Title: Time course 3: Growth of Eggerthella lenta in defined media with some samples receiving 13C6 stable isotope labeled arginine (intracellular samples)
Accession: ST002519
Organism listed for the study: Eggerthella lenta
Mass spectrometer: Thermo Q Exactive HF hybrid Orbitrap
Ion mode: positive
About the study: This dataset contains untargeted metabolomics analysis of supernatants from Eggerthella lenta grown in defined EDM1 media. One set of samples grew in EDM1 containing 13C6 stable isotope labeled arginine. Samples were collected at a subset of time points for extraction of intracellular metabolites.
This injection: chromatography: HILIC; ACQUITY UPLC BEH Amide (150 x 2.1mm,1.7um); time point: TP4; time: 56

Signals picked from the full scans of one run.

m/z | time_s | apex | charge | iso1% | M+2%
218.1534 | 481 | 4.4e4 | - | - | -
124.0758 | 481 | 4.2e4 | - | - | -
199.9755 | 481 | 3.9e4 | - | - | -
217.1295 | 482 | 2.8e5 | - | - | -
198.1959 | 482 | 6.5e4 | - | - | -
132.1045 | 482 | 5.4e4 | - | - | -
139.9634 | 482 | 4.9e4 | - | - | -
134.0190 | 482 | 3.9e4 | - | - | -
60.0446 | 483 | 3.3e5 | - | - | -
150.1278 | 483 | 4.1e4 | - | - | -
214.1499 | 484 | 2.3e5 | - | - | -
92.0370 | 484 | 2.1e5 | - | - | -
196.1803 | 484 | 1.7e5 | - | - | -
198.1959 | 484 | 6.2e4 | - | - | -
196.1616 | 485 | 2.1e5 | - | - | -
214.1430 | 485 | 1.1e5 | - | - | -
197.1681 | 485 | 8.6e4 | - | - | -
343.2123 | 485 | 4.0e4 | - | - | -
77.0389 | 485 | 6.7e5 | - | - | -
214.1090 | 485 | 3.3e5 | - | - | -
120.0657 | 485 | 2.1e5 | - | - | -
182.1656 | 485 | 5.6e4 | - | - | -
200.0742 | 485 | 5.0e4 | - | - | -
87.0918 | 486 | 5.5e5 | - | - | -
196.1561 | 486 | 1.1e5 | - | - | -
119.0857 | 486 | 6.0e4 | - | - | -
103.9557 | 486 | 5.2e4 | - | - | -
214.2035 | 486 | 4.5e4 | - | - | -
75.0999 | 488 | 2.3e5 | - | - | -
95.0492 | 488 | 2.3e5 | - | - | -
198.1770 | 488 | 2.3e5 | - | - | -
102.1279 | 488 | 1.9e5 | - | - | -
195.1232 | 488 | 5.0e4 | - | - | -
100.1122 | 489 | 1.3e5 | - | - | -
218.0912 | 489 | 5.2e4 | - | - | -
74.0994 | 489 | 3.9e4 | - | - | -
129.1024 | 490 | 1.6e5 | - | - | -
214.1192 | 490 | 8.9e4 | - | - | -
119.0855 | 490 | 4.8e4 | - | - | -
200.0741 | 490 | 4.0e4 | - | - | -
90.0551 | 490 | 4.7e5 | - | - | -
241.1005 | 490 | 2.7e5 | - | - | -
84.0445 | 490 | 8.7e4 | - | - | -
199.1308 | 490 | 6.2e4 | - | - | -
288.1018 | 491 | 4.3e5 | - | - | -
60.0447 | 491 | 3.6e5 | - | - | -
189.1236 | 491 | 2.5e5 | - | - | -
88.0758 | 491 | 2.0e5 | - | - | -
129.0660 | 491 | 1.4e5 | - | - | -
146.0273 | 491 | 1.4e5 | - | - | -
163.0538 | 491 | 1.1e5 | - | - | -
199.0695 | 492 | 1.7e5 | - | - | -
120.4362 | 492 | 9.3e4 | - | - | -
214.0569 | 492 | 8.8e4 | - | - | -
213.9675 | 492 | 4.1e4 | - | - | -
180.1501 | 492 | 4.1e4 | - | - | -
164.0297 | 492 | 4.5e5 | - | - | -
84.0445 | 492 | 3.8e5 | - | - | -
412.1019 | 492 | 3.1e5 | 1 | 16 | 49
434.0839 | 492 | 3.1e5 | - | - | -
293.0434 | 492 | 2.9e5 | - | - | -
411.0939 | 492 | 2.6e5 | - | - | -
249.0172 | 492 | 2.2e5 | - | - | -
304.0362 | 492 | 2.1e5 | - | - | -
92.0370 | 492 | 1.7e5 | - | - | -
315.0253 | 492 | 1.7e5 | - | - | -
114.0664 | 492 | 1.6e5 | - | - | -
228.1968 | 492 | 1.6e5 | - | - | -
204.9910 | 492 | 1.4e5 | - | - | -
433.0759 | 492 | 1.4e5 | - | - | -
197.0898 | 492 | 1.3e5 | - | - | -
436.0842 | 492 | 1.0e5 | - | - | -
333.1488 | 492 | 9.0e4 | - | - | -
97.0762 | 492 | 8.9e4 | - | - | -
77.0374 | 492 | 8.5e4 | - | - | -
95.0605 | 492 | 6.8e4 | - | - | -
607.0621 | 492 | 6.3e4 | - | - | -
292.0356 | 492 | 5.7e4 | - | - | -
416.0976 | 492 | 5.4e4 | - | - | -
198.1741 | 492 | 5.1e4 | - | - | -
196.1522 | 492 | 4.9e4 | - | - | -
112.0758 | 492 | 4.7e4 | - | - | -
282.9758 | 492 | 4.2e4 | - | - | -
218.2121 | 492 | 4.0e4 | - | - | -
156.0770 | 492 | 3.9e4 | - | - | -
114.0915 | 493 | 3.3e5 | - | - | -
214.0296 | 493 | 2.4e5 | - | - | -
112.0870 | 493 | 1.9e5 | - | - | -
196.1807 | 493 | 1.6e5 | - | - | -
173.0923 | 493 | 9.3e4 | - | - | -
456.0661 | 493 | 8.6e4 | - | - | -
419.3165 | 493 | 7.9e4 | - | - | -
182.0818 | 493 | 7.7e4 | - | - | -
152.0475 | 493 | 7.3e4 | - | - | -
585.0798 | 493 | 6.9e4 | - | - | -
328.1332 | 493 | 6.5e4 | - | - | -
141.1024 | 493 | 4.0e4 | - | - | -
203.1140 | 493 | 4.0e5 | - | - | -
181.1391 | 493 | 8.4e4 | - | - | -
293.9442 | 493 | 5.5e4 | - | - | -
196.1176 | 493 | 4.9e4 | - | - | -
138.1141 | 493 | 4.9e4 | - | - | -
304.9577 | 493 | 4.0e4 | - | - | -
77.0389 | 494 | 6.8e5 | - | - | -
214.1478 | 494 | 3.3e5 | - | - | -
175.1192 | 494 | 1.2e5 | - | - | -
215.1048 | 494 | 9.8e4 | - | - | -
93.0739 | 494 | 8.3e4 | - | - | -
196.1517 | 494 | 6.2e4 | - | - | -
118.0692 | 494 | 5.4e4 | - | - | -
158.0926 | 494 | 3.9e4 | - | - | -
70.0653 | 495 | 2.9e5 | - | - | -
122.0813 | 495 | 2.5e5 | - | - | -
216.0811 | 495 | 1.1e5 | - | - | -
184.0720 | 495 | 9.0e4 | - | - | -
215.0113 | 495 | 5.5e4 | - | - | -
147.0767 | 495 | 4.3e4 | - | - | -
392.9684 | 495 | 4.3e4 | - | - | -
148.1123 | 495 | 4.0e4 | - | - | -
233.1069 | 496 | 3.6e5 | 1 | 13 | -
60.0446 | 496 | 3.2e5 | - | - | -
219.9912 | 496 | 1.3e5 | - | - | -
148.0429 | 496 | 5.1e4 | - | - | -
241.9724 | 497 | 1.1e5 | - | - | -
161.0923 | 497 | 8.6e4 | - | - | -
263.9548 | 497 | 4.6e4 | - | - | -
102.1278 | 497 | 1.7e5 | - | - | -
140.1435 | 497 | 1.2e5 | - | - | -
161.1287 | 497 | 7.8e4 | - | - | -
76.0393 | 498 | 1.6e5 | - | - | -
197.1680 | 498 | 8.5e4 | - | - | -
200.1917 | 498 | 8.1e4 | - | - | -
196.1556 | 498 | 8.1e4 | - | - | -
540.3316 | 498 | 4.1e4 | - | - | -
75.0999 | 499 | 1.8e5 | - | - | -
250.1778 | 499 | 4.6e4 | - | - | -
217.1295 | 500 | 2.7e5 | - | - | -
76.0394 | 500 | 2.4e5 | - | - | -
214.0672 | 500 | 2.2e5 | - | - | -
245.1616 | 500 | 1.4e5 | - | - | -
197.9468 | 500 | 8.1e4 | - | - | -
120.0034 | 500 | 7.0e4 | - | - | -
106.0499 | 500 | 4.0e4 | - | - | -
157.0974 | 500 | 2.1e5 | - | - | -
158.0814 | 500 | 1.4e5 | - | - | -
180.9898 | 500 | 4.4e4 | - | - | -
198.1770 | 501 | 2.5e5 | - | - | -
196.1616 | 501 | 2.3e5 | - | - | -
247.1290 | 501 | 1.3e5 | - | - | -
130.1592 | 501 | 6.9e4 | - | - | -
158.0213 | 501 | 4.9e4 | - | - | -
228.2322 | 501 | 4.6e4 | - | - | -
142.0977 | 501 | 4.2e4 | - | - | -
208.1700 | 501 | 4.0e4 | - | - | -
102.1279 | 502 | 1.4e5 | - | - | -
98.0714 | 502 | 1.4e5 | - | - | -
231.1030 | 502 | 7.0e4 | - | - | -
199.9755 | 502 | 3.9e4 | - | - | -
136.0620 | 502 | 1.8e5 | - | - | -
217.1544 | 502 | 9.2e4 | - | - | -
100.0394 | 502 | 8.0e4 | - | - | -
91.0543 | 502 | 5.3e4 | - | - | -
195.1233 | 502 | 4.3e4 | - | - | -
209.0923 | 502 | 4.1e4 | - | - | -
365.1058 | 503 | 5.6e5 | 1 | 13 | -
360.1502 | 503 | 9.5e4 | - | - | -
313.1437 | 503 | 5.7e4 | - | - | -
158.0193 | 503 | 5.1e4 | - | - | -
218.0912 | 504 | 5.2e4 | - | - | -
159.0267 | 504 | 4.8e4 | - | - | -
462.1475 | 504 | 3.8e4 | - | - | -
139.0503 | 504 | 4.6e4 | - | - | -
214.9775 | 505 | 8.8e4 | - | - | -
233.1222 | 505 | 5.3e4 | - | - | -
319.1139 | 506 | 6.5e5 | 1 | 14 | -
214.1054 | 506 | 4.1e5 | - | - | -
60.0446 | 506 | 3.4e5 | - | - | -
341.0961 | 506 | 2.6e5 | - | - | -
70.0653 | 506 | 2.4e5 | - | - | -
214.0285 | 506 | 1.7e5 | - | - | -
100.1122 | 506 | 1.7e5 | - | - | -
102.1279 | 506 | 1.5e5 | - | - | -
214.1168 | 506 | 1.1e5 | - | - | -
327.0319 | 506 | 9.2e4 | - | - | -
140.9959 | 506 | 8.0e4 | - | - | -
196.2205 | 506 | 7.3e4 | - | - | -
119.0856 | 506 | 6.8e4 | - | - | -
196.1836 | 506 | 6.8e4 | - | - | -
196.1520 | 506 | 5.5e4 | - | - | -
200.0743 | 506 | 5.0e4 | - | - | -
363.0784 | 506 | 4.4e4 | - | - | -
136.0620 | 506 | 1.4e5 | - | - | -
132.1045 | 506 | 6.1e4 | - | - | -
218.1534 | 506 | 4.9e4 | - | - | -
215.1047 | 507 | 9.6e4 | - | - | -
213.2075 | 507 | 9.1e4 | - | - | -
198.1960 | 507 | 5.8e4 | - | - | -
228.2326 | 507 | 4.2e4 | - | - | -
182.9854 | 508 | 5.0e5 | - | - | -
88.0758 | 508 | 2.2e5 | - | - | -
494.8125 | 508 | 1.4e5 | - | - | -
223.9882 | 508 | 9.2e4 | - | - | -
90.9768 | 508 | 7.2e4 | - | - | -
139.9881 | 508 | 7.0e4 | - | - | -
138.9955 | 508 | 5.5e4 | - | - | -
145.9547 | 508 | 4.0e4 | - | - | -
184.9856 | 508 | 2.0e5 | - | - | -
196.1593 | 508 | 1.9e5 | - | - | -
159.9694 | 508 | 1.2e5 | - | - | -
197.1683 | 508 | 1.1e5 | - | - | -
215.0807 | 508 | 8.3e4 | - | - | -
157.0838 | 508 | 6.0e4 | - | - | -
214.0341 | 509 | 3.3e5 | - | - | -
214.1189 | 509 | 8.1e4 | - | - | -
214.0535 | 509 | 7.4e4 | - | - | -
196.1204 | 509 | 7.1e4 | - | - | -
214.1395 | 509 | 5.7e4 | - | - | -
107.9669 | 509 | 5.3e4 | - | - | -
304.8942 | 509 | 4.4e4 | - | - | -
166.0535 | 509 | 5.3e5 | - | - | -
60.0446 | 509 | 3.4e5 | - | - | -
214.1091 | 509 | 2.8e5 | - | - | -
186.9813 | 509 | 8.2e4 | - | - | -
214.0292 | 511 | 2.0e5 | - | - | -
188.0352 | 511 | 7.8e4 | - | - | -
215.1515 | 511 | 4.2e4 | - | - | -
191.0408 | 511 | 2.7e5 | - | - | -
242.0229 | 511 | 1.7e5 | - | - | -
161.0923 | 511 | 5.3e4 | - | - | -
101.0711 | 512 | 2.3e5 | - | - | -
347.0653 | 512 | 1.6e5 | - | - | -
151.0480 | 512 | 1.4e5 | - | - | -
148.0739 | 512 | 1.3e5 | - | - | -
315.1278 | 512 | 1.2e5 | - | - | -
152.0320 | 512 | 1.1e5 | - | - | -
268.9834 | 512 | 9.5e4 | - | - | -
337.1100 | 512 | 9.2e4 | - | - | -
158.0349 | 512 | 5.4e4 | - | - | -
195.1230 | 512 | 4.4e4 | - | - | -
245.9939 | 512 | 4.1e4 | - | - | -
214.1123 | 513 | 2.2e5 | - | - | -
214.0639 | 513 | 1.4e5 | - | - | -
216.0810 | 514 | 1.2e5 | - | - | -
196.1174 | 514 | 4.9e4 | - | - | -
214.1089 | 515 | 4.1e5 | - | - | -
87.0918 | 515 | 4.1e5 | 1 | 8 | -
120.1035 | 515 | 3.3e5 | - | - | -
214.0298 | 515 | 2.8e5 | - | - | -
203.1395 | 515 | 2.4e5 | - | - | -
214.0672 | 515 | 2.3e5 | - | - | -
214.1442 | 515 | 2.2e5 | - | - | -
251.1754 | 515 | 2.1e5 | - | - | -
263.1239 | 515 | 1.7e5 | - | - | -
149.0807 | 515 | 1.0e5 | - | - | -
196.1866 | 515 | 6.9e4 | - | - | -
213.2069 | 515 | 6.7e4 | - | - | -
147.0867 | 515 | 6.0e4 | - | - | -
231.1701 | 515 | 5.2e4 | - | - | -
131.0471 | 515 | 4.1e4 | - | - | -
252.0455 | 515 | 3.9e4 | - | - | -
258.1105 | 515 | 2.7e5 | - | - | -
95.0493 | 515 | 2.7e5 | - | - | -
181.1391 | 515 | 2.5e5 | - | - | -
185.0329 | 515 | 2.1e5 | - | - | -
122.0813 | 515 | 2.0e5 | - | - | -
346.0099 | 515 | 1.7e5 | - | - | -
196.1788 | 515 | 1.6e5 | - | - | -
175.1193 | 515 | 1.3e5 | - | - | -
372.0553 | 515 | 1.2e5 | - | - | -
138.1142 | 515 | 9.8e4 | - | - | -
125.0712 | 515 | 9.6e4 | - | - | -
156.0769 | 515 | 9.0e4 | - | - | -
159.1211 | 515 | 6.4e4 | - | - | -
214.1294 | 515 | 6.2e4 | - | - | -
70.0289 | 515 | 5.8e4 | - | - | -
175.1078 | 515 | 5.6e4 | - | - | -
159.0267 | 515 | 5.0e4 | - | - | -
265.0123 | 516 | 4.2e5 | - | - | -
196.1616 | 516 | 1.7e5 | - | - | -
264.0048 | 516 | 1.4e5 | - | - | -
83.0605 | 516 | 1.3e5 | - | - | -
392.0367 | 516 | 1.1e5 | - | - | -
107.0470 | 516 | 7.0e4 | - | - | -
451.0528 | 516 | 6.7e4 | - | - | -
319.1325 | 516 | 6.1e4 | - | - | -
473.0345 | 516 | 4.5e4 | - | - | -
200.1642 | 516 | 4.4e4 | - | - | -
556.0952 | 516 | 4.1e4 | - | - | -
550.9994 | 516 | 3.9e4 | - | - | -
286.9940 | 517 | 2.6e5 | - | - | -
196.1804 | 517 | 1.9e5 | - | - | -
369.0468 | 517 | 1.5e5 | - | - | -
370.0547 | 517 | 1.3e5 | - | - | -
182.1237 | 517 | 1.0e5 | - | - | -
223.0757 | 517 | 7.6e4 | - | - | -
384.0357 | 517 | 7.5e4 | - | - | -
394.0375 | 517 | 7.3e4 | - | - | -
121.0875 | 517 | 7.2e4 | - | - | -
288.9942 | 517 | 4.7e4 | - | - | -
529.0166 | 517 | 4.7e4 | - | - | -
374.0505 | 517 | 4.1e4 | - | - | -
198.1770 | 517 | 2.4e5 | - | - | -
205.9748 | 517 | 1.9e5 | - | - | -
114.0664 | 517 | 1.8e5 | - | - | -
273.1560 | 517 | 1.5e5 | - | - | -
391.0289 | 517 | 9.9e4 | - | - | -
214.1226 | 517 | 8.4e4 | - | - | -
279.9280 | 517 | 8.3e4 | - | - | -
200.9965 | 517 | 8.3e4 | - | - | -
414.0189 | 517 | 8.0e4 | - | - | -
267.0121 | 517 | 7.4e4 | - | - | -
231.1300 | 517 | 6.6e4 | - | - | -
365.1059 | 517 | 6.3e4 | - | - | -
220.1705 | 517 | 5.3e4 | - | - | -
199.0696 | 517 | 4.8e4 | - | - | -
584.3577 | 517 | 4.5e4 | - | - | -
133.0972 | 517 | 4.2e4 | - | - | -
127.0729 | 517 | 4.2e4 | - | - | -
115.0868 | 518 | 6.3e5 | - | - | -
90.0551 | 518 | 4.7e5 | - | - | -
150.0140 | 518 | 3.0e5 | - | - | -
190.1186 | 518 | 1.8e5 | - | - | -
75.0999 | 518 | 1.3e5 | - | - | -
257.9466 | 518 | 5.9e4 | - | - | -
139.0504 | 518 | 5.7e4 | - | - | -
277.0385 | 518 | 5.5e4 | - | - | -
158.0348 | 518 | 5.0e4 | - | - | -
182.1905 | 518 | 4.5e4 | - | - | -
200.0744 | 518 | 4.4e4 | - | - | -
87.0918 | 518 | 4.1e5 | - | - | -
195.1233 | 518 | 5.5e4 | - | - | -
165.0638 | 518 | 4.8e4 | - | - | -
121.9663 | 518 | 4.2e4 | - | - | -
214.1157 | 520 | 1.8e5 | - | - | -
227.9569 | 520 | 1.6e5 | - | - | -
113.9638 | 520 | 9.2e4 | - | - | -
142.9482 | 520 | 8.9e4 | - | - | -
199.0825 | 520 | 8.8e4 | - | - | -
118.0689 | 521 | 5.3e4 | - | - | -
74.0986 | 521 | 4.1e4 | - | - | -
119.0856 | 522 | 6.2e4 | - | - | -
196.2190 | 522 | 5.6e4 | - | - | -
192.0244 | 522 | 3.3e5 | - | - | -
349.0334 | 522 | 2.6e5 | - | - | -
214.0301 | 522 | 2.5e5 | - | - | -
371.0155 | 522 | 2.1e5 | - | - | -
243.0064 | 522 | 1.4e5 | - | - | -
255.1711 | 522 | 1.3e5 | - | - | -
197.1683 | 522 | 7.4e4 | - | - | -
269.9678 | 522 | 6.3e4 | - | - | -
203.1400 | 522 | 5.9e4 | - | - | -
95.0493 | 523 | 3.0e5 | - | - | -
182.1235 | 523 | 2.0e5 | - | - | -
181.1391 | 523 | 1.0e5 | - | - | -
204.1052 | 523 | 5.3e4 | - | - | -
213.2074 | 523 | 5.1e4 | - | - | -
70.0652 | 524 | 5.2e5 | - | - | -
88.0758 | 524 | 2.0e5 | - | - | -
159.0268 | 524 | 6.5e4 | - | - | -
120.1036 | 524 | 3.2e5 | - | - | -
198.1776 | 524 | 2.3e5 | - | - | -
216.0574 | 524 | 5.8e4 | - | - | -
214.1488 | 525 | 3.1e5 | - | - | -
219.0479 | 525 | 8.1e4 | - | - | -
77.0389 | 526 | 6.8e5 | 1 | 12 | -
86.0602 | 526 | 5.6e5 | - | - | -
214.0704 | 526 | 3.9e5 | - | - | -
96.0445 | 526 | 2.1e5 | - | - | -
87.7983 | 526 | 1.6e5 | - | - | -
131.0817 | 526 | 1.5e5 | - | - | -
87.7999 | 526 | 1.3e5 | - | - | -
141.0660 | 526 | 6.6e5 | - | - | -
97.0762 | 526 | 2.7e5 | - | - | -
98.0602 | 526 | 2.6e5 | - | - | -
74.0239 | 526 | 1.6e5 | - | - | -
142.0500 | 526 | 1.1e5 | - | - | -
131.1057 | 526 | 1.0e5 | - | - | -
175.4444 | 526 | 1.0e5 | - | - | -
217.0979 | 526 | 8.9e4 | - | - | -
232.1140 | 526 | 6.8e4 | - | - | -
176.7615 | 526 | 3.5e5 | - | - | -
175.4486 | 526 | 3.2e5 | - | - | -
213.2129 | 526 | 1.6e5 | - | - | -
158.5143 | 526 | 1.3e5 | - | - | -
159.6417 | 526 | 1.3e5 | - | - | -
95.0605 | 526 | 6.6e4 | - | - | -
170.0274 | 527 | 7.3e4 | - | - | -
176.1443 | 528 | 6.4e5 | - | - | -
87.0918 | 528 | 4.2e5 | - | - | -
176.1250 | 528 | 2.2e5 | - | - | -
176.0728 | 528 | 1.3e5 | - | - | -
60.0446 | 528 | 3.9e5 | - | - | -
176.1200 | 528 | 3.4e5 | - | - | -
176.0626 | 528 | 3.2e5 | - | - | -
85.0762 | 528 | 1.6e5 | - | - | -
102.1279 | 528 | 1.6e5 | - | - | -
176.0570 | 528 | 1.5e5 | - | - | -
215.1047 | 528 | 1.2e5 | - | - | -
159.0912 | 528 | 1.0e5 | - | - | -
214.0499 | 528 | 7.0e4 | - | - | -
